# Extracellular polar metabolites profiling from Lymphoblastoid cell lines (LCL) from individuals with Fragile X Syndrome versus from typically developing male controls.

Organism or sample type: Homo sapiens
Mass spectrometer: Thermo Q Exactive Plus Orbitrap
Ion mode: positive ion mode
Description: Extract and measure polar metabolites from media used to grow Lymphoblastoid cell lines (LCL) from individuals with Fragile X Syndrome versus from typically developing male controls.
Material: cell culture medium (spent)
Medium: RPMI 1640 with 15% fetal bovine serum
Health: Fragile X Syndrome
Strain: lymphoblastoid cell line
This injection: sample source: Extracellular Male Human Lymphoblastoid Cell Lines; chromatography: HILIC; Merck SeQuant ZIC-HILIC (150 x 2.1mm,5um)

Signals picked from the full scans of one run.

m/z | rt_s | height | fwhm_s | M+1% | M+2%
215.157 | 707 | 2.2e4 | 22 | - | -
133.105 | 709 | 5.1e4 | 77 | - | -
125.071 | 710 | 2.7e5 | 7 | - | -
357.249 | 710 | 4.1e4 | 15 | - | -
136.062 | 710 | 2.5e4 | 29 | - | -
189.134 | 712 | 2.3e5 | 20 | - | -
123.092 | 712 | 2.1e4 | 26 | - | -
314.084 | 713 | 1.6e5 | 20 | - | -
195.138 | 713 | 2.7e4 | 16 | - | -
88.095 | 713 | 2.5e4 | 19 | - | -
200.012 | 713 | 2.3e4 | 34 | - | -
144.102 | 715 | 1.1e5 | 26 | - | -
236.957 | 715 | 6.0e4 | 53 | - | -
154.086 | 715 | 4.3e4 | 72 | - | -
205.118 | 715 | 3.6e4 | 13 | - | -
183.110 | 715 | 3.1e4 | 10 | - | -
242.999 | 715 | 2.3e4 | 12 | - | -
373.321 | 715 | 2.2e4 | 34 | - | -
131.090 | 716 | 3.5e4 | 12 | - | -
172.146 | 716 | 3.1e4 | 19 | - | -
141.113 | 716 | 2.7e4 | 31 | - | -
138.102 | 716 | 2.7e4 | 47 | - | -
153.091 | 716 | 2.4e4 | 9 | - | -
108.081 | 716 | 2.3e4 | 31 | - | -
220.925 | 717 | 6.1e4 | 53 | - | -
205.004 | 717 | 5.3e4 | 48 | - | -
188.139 | 717 | 3.5e4 | 13 | - | -
164.120 | 717 | 2.9e4 | 28 | - | -
188.129 | 717 | 2.9e4 | 34 | - | -
83.015 | 717 | 2.9e4 | 50 | - | -
238.952 | 717 | 2.8e4 | 40 | - | -
105.034 | 717 | 2.7e4 | 18 | - | -
126.077 | 717 | 2.6e4 | 7 | - | -
99.100 | 717 | 2.6e4 | 37 | - | -
187.108 | 717 | 2.6e4 | 16 | - | -
160.152 | 717 | 2.4e4 | 9 | - | -
232.169 | 717 | 2.4e4 | 31 | - | -
113.103 | 717 | 2.1e4 | 16 | - | -
88.079 | 719 | 3.6e4 | 16 | - | -
184.889 | 719 | 3.0e4 | 28 | - | -
152.107 | 719 | 2.9e4 | 44 | - | -
358.233 | 719 | 2.8e4 | 35 | - | -
261.121 | 719 | 2.2e4 | 19 | - | -
129.139 | 719 | 2.2e4 | 13 | - | -
174.112 | 720 | 2.6e4 | 16 | - | -
206.190 | 720 | 2.2e4 | 10 | - | -
162.112 | 720 | 1.8e4 | 15 | - | -
388.120 | 722 | 3.1e4 | 48 | - | -
182.032 | 722 | 2.8e4 | 20 | - | -
223.954 | 723 | 1.2e5 | 40 | - | -
144.927 | 723 | 6.4e4 | 50 | - | -
169.097 | 723 | 3.9e4 | 34 | - | -
303.920 | 723 | 3.9e4 | 40 | - | -
143.048 | 723 | 3.7e4 | 39 | - | -
260.997 | 723 | 3.2e4 | 37 | - | -
610.183 | 723 | 3.2e4 | 19 | - | -
296.074 | 723 | 3.2e4 | 16 | - | -
175.131 | 723 | 2.4e4 | 10 | - | -
186.185 | 723 | 2.3e4 | 23 | - | -
181.122 | 723 | 2.2e4 | 15 | - | -
236.920 | 723 | 1.8e4 | 12 | - | -
244.902 | 725 | 3.9e4 | 34 | - | -
154.922 | 725 | 2.3e4 | 35 | - | -
251.185 | 725 | 2.1e4 | 16 | - | -
198.124 | 725 | 2.0e4 | 20 | - | -
222.920 | 726 | 7.0e4 | 40 | - | -
97.992 | 726 | 3.5e4 | 79 | - | -
178.086 | 726 | 3.0e4 | 23 | - | -
111.020 | 726 | 2.4e4 | 12 | - | -
180.904 | 726 | 2.3e4 | 13 | - | -
709.513 | 726 | 2.2e4 | 10 | - | -
206.139 | 726 | 2.1e4 | 15 | - | -
214.971 | 726 | 1.8e4 | 16 | - | -
200.128 | 726 | 1.8e4 | 12 | - | -
219.983 | 726 | 1.7e4 | 10 | - | -
186.944 | 728 | 1.0e5 | 39 | - | -
237.954 | 728 | 5.6e4 | 42 | - | -
215.157 | 728 | 2.8e4 | 31 | - | -
124.041 | 729 | 2.8e5 | 48 | - | -
203.006 | 729 | 2.6e5 | 47 | 14 | -
122.006 | 729 | 1.5e5 | 44 | 14 | -
165.070 | 729 | 5.2e4 | 51 | - | -
281.938 | 729 | 3.5e4 | 38 | - | -
502.315 | 729 | 3.2e4 | 22 | - | -
162.076 | 729 | 3.0e4 | 28 | - | -
206.067 | 729 | 2.7e4 | 18 | - | -
203.970 | 729 | 2.6e4 | 35 | - | -
155.081 | 729 | 2.5e4 | 12 | - | -
183.974 | 729 | 2.2e4 | 32 | - | -
108.058 | 729 | 1.9e4 | 9 | - | -
144.077 | 729 | 1.8e4 | 15 | - | -
201.972 | 731 | 1.3e5 | 44 | - | -
107.061 | 731 | 2.7e4 | 38 | - | -
164.930 | 732 | 2.0e5 | 48 | - | -
214.981 | 732 | 4.5e4 | 50 | - | -
258.938 | 732 | 2.9e4 | 37 | - | -
284.888 | 732 | 2.8e4 | 15 | - | -
121.076 | 732 | 2.7e4 | 25 | - | -
87.100 | 732 | 2.1e4 | 12 | - | -
177.102 | 734 | 9.2e4 | 47 | - | -
186.912 | 734 | 5.7e4 | 38 | - | -
222.965 | 734 | 4.1e4 | 19 | - | -
242.999 | 734 | 4.0e4 | 25 | - | -
168.138 | 734 | 3.5e4 | 40 | - | -
190.097 | 734 | 2.8e4 | 44 | - | -
300.983 | 734 | 2.6e4 | 35 | - | -
120.972 | 735 | 8.8e4 | 42 | - | -
150.027 | 735 | 3.3e4 | 57 | - | -
84.056 | 735 | 3.0e4 | 25 | - | -
158.081 | 735 | 2.9e4 | 19 | - | -
114.105 | 737 | 2.7e4 | 47 | - | -
136.112 | 737 | 2.5e4 | 19 | - | -
124.004 | 737 | 1.9e4 | 12 | - | -
487.212 | 738 | 5.9e4 | 16 | - | -
226.936 | 738 | 4.6e4 | 35 | - | -
147.065 | 738 | 3.8e4 | 131 | - | -
252.144 | 738 | 2.9e4 | 41 | - | -
181.031 | 739 | 8.9e4 | 44 | - | -
142.052 | 739 | 2.6e4 | 18 | - | -
137.082 | 739 | 2.5e4 | 9 | - | -
181.014 | 739 | 2.3e4 | 13 | - | -
230.102 | 741 | 3.0e4 | 39 | - | -
84.012 | 741 | 2.8e4 | 50 | - | -
206.190 | 741 | 2.8e4 | 20 | - | -
347.142 | 741 | 2.7e4 | 9 | - | -
172.146 | 741 | 2.0e4 | 7 | - | -
325.160 | 742 | 9.8e4 | 18 | - | -
130.154 | 742 | 3.9e4 | 73 | - | -
113.060 | 742 | 3.5e4 | 83 | - | -
168.102 | 742 | 2.3e4 | 12 | - | -
94.045 | 744 | 6.2e4 | 161 | - | -
89.108 | 744 | 4.6e4 | 83 | - | -
108.081 | 744 | 3.3e4 | 34 | - | -
182.117 | 744 | 3.0e4 | 19 | - | -
190.050 | 744 | 2.4e4 | 10 | - | -
167.154 | 745 | 1.5e5 | 9 | - | -
203.150 | 745 | 1.4e5 | 9 | - | -
265.111 | 745 | 1.2e5 | 7 | - | -
162.112 | 745 | 1.2e5 | 13 | - | -
760.218 | 745 | 3.5e4 | 115 | - | -
146.092 | 745 | 3.1e4 | 18 | - | -
108.057 | 745 | 3.0e4 | 29 | - | -
150.112 | 745 | 3.0e4 | 31 | - | -
167.118 | 745 | 2.8e4 | 54 | - | -
133.101 | 745 | 2.8e4 | 42 | - | -
255.097 | 747 | 6.1e4 | 23 | - | -
117.066 | 747 | 3.3e4 | 10 | - | -
180.138 | 747 | 3.3e4 | 38 | - | -
89.073 | 747 | 3.1e4 | 19 | - | -
214.099 | 747 | 2.6e4 | 20 | - | -
148.060 | 748 | 1.3e5 | 9 | - | -
170.092 | 748 | 1.2e5 | 9 | - | -
168.069 | 748 | 1.2e5 | 9 | - | -
157.097 | 748 | 9.6e4 | 9 | - | -
170.081 | 748 | 8.8e4 | 9 | - | -
143.118 | 748 | 6.3e4 | 16 | - | -
176.092 | 748 | 4.5e4 | 12 | - | -
133.061 | 748 | 4.5e4 | 10 | - | -
127.123 | 748 | 4.0e4 | 92 | - | -
126.074 | 748 | 4.0e4 | 20 | - | -
173.128 | 748 | 3.9e4 | 28 | - | -
156.149 | 748 | 3.9e4 | 67 | - | -
186.196 | 748 | 3.7e4 | 9 | - | -
182.081 | 748 | 3.4e4 | 10 | - | -
186.149 | 748 | 2.5e4 | 19 | - | -
285.200 | 750 | 3.6e4 | 42 | - | -
164.107 | 750 | 3.2e4 | 64 | - | -
250.051 | 751 | 1.5e5 | 25 | - | -
189.134 | 751 | 1.4e5 | 20 | - | -
157.080 | 751 | 3.2e4 | 23 | - | -
215.175 | 751 | 3.1e4 | 7 | - | -
195.138 | 751 | 2.9e4 | 35 | - | -
153.091 | 751 | 2.7e4 | 29 | - | -
209.074 | 753 | 2.0e5 | 25 | - | -
147.106 | 753 | 8.8e4 | 9 | - | -
267.058 | 753 | 7.5e4 | 25 | - | -
244.059 | 753 | 6.8e4 | 22 | - | -
130.081 | 753 | 5.7e4 | 9 | - | -
413.164 | 753 | 4.3e4 | 13 | - | -
165.051 | 753 | 4.2e4 | 76 | - | -
204.134 | 753 | 3.7e4 | 16 | - | -
202.107 | 753 | 3.6e4 | 69 | - | -
186.112 | 753 | 3.4e4 | 61 | - | -
457.127 | 753 | 3.1e4 | 9 | - | -
211.072 | 753 | 3.1e4 | 16 | - | -
198.123 | 753 | 2.9e4 | 16 | - | -
126.077 | 753 | 2.9e4 | 7 | - | -
102.066 | 753 | 2.7e4 | 15 | - | -
97.065 | 753 | 2.3e4 | 22 | - | -
85.085 | 754 | 3.3e5 | 16 | - | -
169.095 | 754 | 3.2e5 | 16 | - | -
210.108 | 754 | 2.2e5 | 19 | - | -
358.200 | 754 | 1.7e5 | 15 | - | -
231.069 | 754 | 1.0e5 | 22 | - | -
289.041 | 754 | 8.2e4 | 23 | - | -
212.106 | 754 | 5.7e4 | 26 | - | -
368.220 | 754 | 4.2e4 | 12 | - | -
83.050 | 754 | 3.7e4 | 61 | - | -
322.991 | 754 | 3.2e4 | 17 | - | -
213.094 | 754 | 2.5e4 | 25 | - | -
160.097 | 754 | 2.3e4 | 7 | - | -
222.110 | 754 | 2.3e4 | 12 | - | -
268.099 | 754 | 2.3e4 | 13 | - | -
179.126 | 754 | 2.2e4 | 26 | - | -
337.169 | 756 | 1.3e5 | 15 | - | -
315.187 | 756 | 1.3e5 | 15 | - | -
101.108 | 756 | 1.0e5 | 20 | - | -
314.268 | 756 | 6.0e4 | 54 | - | -
435.146 | 756 | 5.7e4 | 13 | - | -
224.111 | 756 | 4.0e4 | 76 | - | -
377.161 | 756 | 3.6e4 | 15 | - | -
225.014 | 756 | 3.4e4 | 15 | - | -
110.097 | 756 | 2.9e4 | 12 | - | -
267.065 | 756 | 2.5e4 | 9 | - | -
251.135 | 757 | 7.9e4 | 20 | - | -
311.035 | 757 | 7.9e4 | 22 | - | -
365.105 | 757 | 4.1e4 | 56 | - | -
168.123 | 757 | 3.8e4 | 102 | - | -
315.038 | 757 | 3.5e4 | 22 | - | -
148.110 | 758 | 1.2e5 | 16 | - | -
147.118 | 758 | 8.0e4 | 15 | - | -
359.163 | 758 | 6.9e4 | 16 | - | -
349.137 | 758 | 4.3e4 | 12 | - | -
166.097 | 758 | 2.7e4 | 17 | - | -
152.082 | 758 | 2.6e4 | 17 | - | -
246.181 | 760 | 3.1e5 | 16 | - | -
174.124 | 760 | 5.5e4 | 15 | - | -
131.083 | 760 | 5.0e4 | 20 | - | -
137.071 | 760 | 4.7e4 | 80 | - | -
519.370 | 760 | 4.1e4 | 73 | - | -
245.056 | 760 | 3.6e4 | 17 | - | -
280.162 | 760 | 3.3e4 | 15 | - | -
358.233 | 760 | 3.0e4 | 20 | - | -
249.067 | 761 | 9.5e4 | 31 | - | -
289.053 | 761 | 4.6e4 | 22 | - | -
234.185 | 761 | 3.9e4 | 23 | - | -
311.022 | 761 | 3.6e4 | 26 | - | -
162.076 | 761 | 3.6e4 | 13 | - | -
143.048 | 761 | 3.2e4 | 9 | - | -
141.113 | 761 | 3.1e4 | 22 | - | -
168.065 | 763 | 4.3e4 | 131 | - | -
152.107 | 763 | 3.7e4 | 28 | - | -
168.102 | 763 | 2.8e4 | 19 | - | -
130.097 | 764 | 1.5e5 | 6 | - | -
107.070 | 764 | 4.1e4 | 137 | - | -
167.107 | 764 | 3.7e4 | 66 | - | -
100.025 | 764 | 3.5e4 | 13 | - | -
129.139 | 764 | 3.4e4 | 39 | - | -
205.004 | 764 | 2.7e4 | 12 | - | -
126.074 | 766 | 3.0e4 | 12 | - | -
215.158 | 766 | 2.8e4 | 13 | - | -
136.112 | 766 | 2.2e4 | 9 | - | -
222.920 | 767 | 3.8e4 | 17 | - | -
106.086 | 769 | 4.9e4 | 79 | - | -
170.081 | 769 | 3.6e4 | 19 | - | -
154.097 | 769 | 3.4e4 | 20 | - | -
192.138 | 770 | 3.7e4 | 23 | - | -
214.981 | 770 | 3.5e4 | 13 | - | -
130.032 | 772 | 3.8e4 | 65 | - | -
285.200 | 772 | 3.5e4 | 17 | - | -
168.044 | 772 | 2.8e4 | 13 | - | -
100.040 | 773 | 4.7e4 | 20 | - | -
154.086 | 773 | 4.4e4 | 20 | - | -
214.099 | 773 | 3.7e4 | 15 | - | -
74.103 | 773 | 2.8e4 | 13 | - | -
118.086 | 774 | 4.0e5 | 28 | - | -
132.077 | 774 | 1.3e5 | 10 | - | -
163.112 | 774 | 5.4e4 | 73 | - | -
188.110 | 774 | 4.9e4 | 20 | - | -
685.201 | 774 | 4.4e4 | 144 | - | -
180.138 | 774 | 4.2e4 | 7 | - | -
129.113 | 774 | 4.2e4 | 12 | - | -
163.123 | 774 | 3.4e4 | 76 | - | -
277.073 | 776 | 5.0e4 | 9 | - | -
183.149 | 776 | 4.1e4 | 63 | - | -
126.077 | 776 | 3.6e4 | 22 | - | -
174.131 | 776 | 3.6e4 | 107 | - | -
143.048 | 776 | 3.0e4 | 13 | - | -
317.059 | 777 | 9.4e4 | 17 | - | -
213.159 | 777 | 4.2e4 | 74 | - | -
105.034 | 777 | 3.7e4 | 28 | - | -
610.182 | 777 | 3.3e4 | 44 | - | -
760.219 | 779 | 4.5e4 | 16 | - | -
157.108 | 780 | 3.1e5 | 10 | - | -
491.171 | 780 | 8.8e4 | 13 | - | -
146.165 | 780 | 7.5e4 | 23 | - | -
295.065 | 780 | 4.3e4 | 12 | - | -
295.078 | 780 | 4.3e4 | 9 | - | -
79.022 | 780 | 4.2e4 | 36 | - | -
394.183 | 780 | 4.2e4 | 22 | - | -
160.133 | 780 | 2.9e4 | 7 | - | -
175.146 | 782 | 1.4e5 | 20 | - | -
427.131 | 782 | 5.8e4 | 20 | - | -
122.097 | 782 | 4.8e4 | 48 | - | -
235.098 | 782 | 4.6e4 | 25 | - | -
579.261 | 782 | 4.6e4 | 12 | - | -
415.163 | 782 | 4.6e4 | 26 | - | -
184.133 | 782 | 4.3e4 | 12 | - | -
220.206 | 782 | 3.7e4 | 17 | - | -
407.145 | 783 | 9.0e4 | 17 | - | -
272.065 | 783 | 6.3e4 | 29 | - | -
368.195 | 783 | 5.6e4 | 19 | - | -
396.227 | 783 | 4.7e4 | 27 | - | -
195.138 | 783 | 4.5e4 | 23 | - | -
259.075 | 783 | 3.8e4 | 13 | - | -
371.199 | 785 | 3.0e5 | 20 | - | -
405.150 | 785 | 2.1e5 | 17 | - | -
198.104 | 785 | 1.5e5 | 30 | - | -
180.074 | 785 | 1.4e5 | 22 | - | -
213.074 | 785 | 1.4e5 | 25 | - | -
523.341 | 785 | 1.1e5 | 14 | - | -
567.306 | 785 | 6.9e4 | 14 | - | -
428.129 | 785 | 5.1e4 | 19 | - | -
200.201 | 785 | 4.6e4 | 83 | - | -
150.055 | 785 | 4.6e4 | 109 | - | -
197.153 | 785 | 3.4e4 | 16 | - | -
152.100 | 785 | 3.0e4 | 16 | - | -
157.108 | 786 | 4.0e5 | 17 | - | -
393.194 | 786 | 2.5e5 | 23 | - | -
406.147 | 786 | 1.3e5 | 19 | - | -
545.309 | 786 | 1.1e5 | 16 | - | -
912.728 | 786 | 9.2e4 | 9 | - | -
231.038 | 786 | 7.5e4 | 22 | - | -
719.430 | 786 | 7.1e4 | 9 | - | -
150.027 | 786 | 5.8e4 | 22 | - | -
220.106 | 786 | 5.8e4 | 19 | - | -
114.103 | 787 | 2.5e5 | 20 | - | -
237.081 | 787 | 1.6e5 | 39 | - | -
74.095 | 787 | 1.2e5 | 20 | - | -
545.325 | 787 | 9.4e4 | 17 | - | -
141.066 | 787 | 5.8e4 | 41 | - | -
273.062 | 787 | 5.7e4 | 23 | - | -
160.181 | 787 | 4.6e4 | 29 | - | -
129.139 | 787 | 4.3e4 | 55 | - | -
74.024 | 787 | 3.8e4 | 10 | - | -
665.273 | 787 | 2.9e4 | 10 | - | -
131.129 | 789 | 1.7e5 | 36 | - | -
84.012 | 789 | 4.6e4 | 140 | - | -
89.073 | 789 | 4.2e4 | 29 | - | -
189.160 | 789 | 3.9e4 | 10 | - | -
150.112 | 789 | 2.7e4 | 12 | - | -
238.114 | 790 | 3.9e5 | 30 | 16 | 17
175.106 | 790 | 2.1e5 | 29 | - | -
708.509 | 790 | 4.8e4 | 109 | - | -
469.190 | 790 | 4.7e4 | 12 | - | -
241.179 | 790 | 4.3e4 | 165 | - | -
126.078 | 790 | 3.4e4 | 23 | - | -
393.181 | 792 | 1.9e5 | 23 | - | -
131.101 | 792 | 1.1e5 | 23 | - | -
168.123 | 792 | 5.1e4 | 10 | - | -
167.082 | 792 | 4.0e4 | 22 | - | -
180.138 | 792 | 3.5e4 | 20 | - | -
90.055 | 792 | 3.3e4 | 17 | - | -
179.090 | 793 | 3.0e5 | 29 | - | -
175.143 | 793 | 2.2e5 | 20 | - | -
175.097 | 793 | 1.6e5 | 12 | - | -
175.150 | 793 | 7.4e4 | 13 | - | -
235.056 | 793 | 5.5e4 | 33 | - | -
73.063 | 793 | 4.2e4 | 23 | - | -
296.105 | 793 | 3.5e4 | 12 | - | -
175.094 | 795 | 1.8e5 | 12 | - | -
415.176 | 795 | 8.8e4 | 26 | - | -
241.064 | 795 | 6.7e4 | 39 | - | -
175.085 | 795 | 5.4e4 | 16 | - | -
220.086 | 795 | 5.1e4 | 36 | - | -
94.045 | 795 | 4.4e4 | 159 | - | -
232.169 | 795 | 3.4e4 | 15 | - | -
170.092 | 796 | 4.6e4 | 125 | - | -
686.200 | 796 | 3.9e4 | 34 | - | -
317.047 | 798 | 8.1e4 | 36 | - | -
253.020 | 798 | 7.0e4 | 44 | - | -
140.070 | 798 | 3.8e4 | 102 | - | -
373.321 | 798 | 3.5e4 | 16 | - | -
277.073 | 799 | 5.0e4 | 25 | - | -
295.078 | 799 | 4.7e4 | 15 | - | -
259.075 | 799 | 4.6e4 | 17 | - | -
339.041 | 799 | 3.9e4 | 19 | - | -
168.044 | 799 | 3.2e4 | 74 | - | -
155.081 | 799 | 2.8e4 | 19 | - | -
259.062 | 800 | 4.8e4 | 39 | - | -
129.113 | 800 | 4.7e4 | 47 | - | -
175.192 | 802 | 4.2e4 | 13 | - | -
313.175 | 802 | 3.3e4 | 22 | - | -
187.108 | 802 | 2.2e4 | 7 | - | -
162.076 | 803 | 4.9e4 | 13 | - | -
213.148 | 803 | 2.8e4 | 10 | - | -
339.028 | 805 | 3.7e4 | 12 | - | -
251.185 | 805 | 3.2e4 | 15 | - | -
97.065 | 805 | 3.1e4 | 16 | - | -
111.020 | 805 | 3.0e4 | 9 | - | -
122.097 | 806 | 3.8e4 | 23 | - | -
215.175 | 808 | 3.2e4 | 12 | - | -
124.041 | 809 | 2.8e5 | 49 | - | -
145.108 | 809 | 1.2e5 | 102 | - | -
182.032 | 809 | 3.3e4 | 37 | - | -
184.133 | 809 | 3.0e4 | 15 | - | -
168.102 | 809 | 3.0e4 | 13 | - | -
126.103 | 809 | 2.3e4 | 13 | - | -
198.123 | 812 | 3.0e4 | 16 | - | -
141.091 | 812 | 2.5e4 | 9 | - | -
